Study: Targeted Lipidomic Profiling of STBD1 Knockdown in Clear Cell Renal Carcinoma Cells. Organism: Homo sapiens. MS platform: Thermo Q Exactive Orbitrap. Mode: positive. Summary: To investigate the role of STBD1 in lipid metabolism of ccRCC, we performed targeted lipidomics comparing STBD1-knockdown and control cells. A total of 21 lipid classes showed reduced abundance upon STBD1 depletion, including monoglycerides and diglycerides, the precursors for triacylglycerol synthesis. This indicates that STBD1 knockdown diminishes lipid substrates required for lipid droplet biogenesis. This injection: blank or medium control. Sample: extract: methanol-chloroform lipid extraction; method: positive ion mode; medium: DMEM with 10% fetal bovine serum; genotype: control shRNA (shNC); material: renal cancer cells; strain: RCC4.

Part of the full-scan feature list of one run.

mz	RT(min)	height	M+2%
848.653	10.21	1.0e5	-
489.945	10.21	7.4e4	-
910.638	10.21	6.1e4	-
820.585	10.21	5.3e4	-
890.526	10.21	5.0e4	-
937.575	10.21	5.0e4	-
424.897	10.21	3.3e4	-
978.883	10.21	3.1e4	-
878.547	10.21	2.4e4	-
272.970	10.21	2.3e4	-
358.368	10.21	2.2e4	-
689.512	10.23	1.0e5	-
1265.848	10.23	1.0e5	-
823.543	10.23	7.5e4	-
1287.827	10.23	7.1e4	-
812.698	10.23	4.6e4	-
684.557	10.23	3.9e4	-
706.538	10.23	3.6e4	-
784.623	10.23	3.4e4	-
811.669	10.23	2.9e4	-
213.112	10.23	2.6e4	-
804.592	10.26	9.7e4	-
1154.756	10.26	6.9e4	-
452.483	10.26	6.3e4	-
904.563	10.26	6.2e4	-
483.409	10.26	3.5e4	-
650.645	10.26	3.3e4	-
774.056	10.26	3.0e4	-
330.337	10.26	2.7e4	-
705.486	10.26	2.3e4	-
513.420	10.26	2.3e4	-
836.576	10.29	2.6e5	19
676.528	10.29	1.6e5	-
826.545	10.29	6.2e4	57
862.592	10.29	4.7e4	-
698.510	10.29	3.6e4	-
216.923	10.29	3.3e4	-
830.558	10.29	2.8e4	-
784.560	10.31	2.4e5	16
752.409	10.31	8.5e4	-
814.534	10.31	7.8e4	-
589.567	10.31	5.6e4	-
490.447	10.31	4.6e4	-
972.552	10.31	3.3e4	-
724.604	10.31	2.1e4	-
769.090	10.31	1.7e4	-
792.552	10.34	1.4e5	-
751.407	10.34	9.2e4	-
729.426	10.34	4.0e4	-
906.261	10.34	1.8e4	-
818.604	10.37	3.2e5	-
561.525	10.37	1.4e5	-
814.495	10.37	1.3e5	-
754.535	10.37	1.0e5	-
339.289	10.37	8.8e4	-
882.482	10.37	7.5e4	-
808.479	10.37	4.8e4	-
536.577	10.37	4.0e4	-
872.454	10.37	3.5e4	-
876.466	10.37	3.0e4	-
950.471	10.37	2.9e4	-
460.270	10.37	2.8e4	-
863.595	10.37	2.5e4	-
502.374	10.37	2.5e4	-
1123.903	10.39	3.5e5	34
796.524	10.39	3.2e5	-
758.571	10.39	2.2e5	-
844.620	10.39	1.8e5	22
826.632	10.39	9.5e4	-
593.635	10.39	9.1e4	-
665.535	10.39	9.0e4	-
864.511	10.39	8.7e4	-
462.298	10.39	8.5e4	-
480.309	10.39	8.2e4	-
803.664	10.39	6.6e4	-
611.541	10.39	6.0e4	-
484.283	10.39	4.4e4	-
804.466	10.39	4.3e4	-
848.614	10.39	3.4e4	-
888.643	10.39	3.4e4	-
364.261	10.39	3.2e4	-
806.604	10.39	3.1e4	-
802.532	10.39	2.4e4	-
550.629	10.42	4.0e5	-
940.670	10.42	1.3e5	-
781.592	10.42	1.1e5	-
966.685	10.42	8.9e4	-
912.646	10.42	6.3e4	-
502.317	10.42	5.8e4	-
430.427	10.42	5.6e4	-
859.845	10.42	4.6e4	-
932.498	10.42	4.0e4	-
858.494	10.42	3.6e4	-
854.483	10.42	3.2e4	-
392.291	10.42	3.0e4	-
280.235	10.42	2.8e4	-
644.495	10.42	2.6e4	-
372.348	10.42	2.5e4	-
352.246	10.42	2.5e4	-
831.486	10.42	2.4e4	-
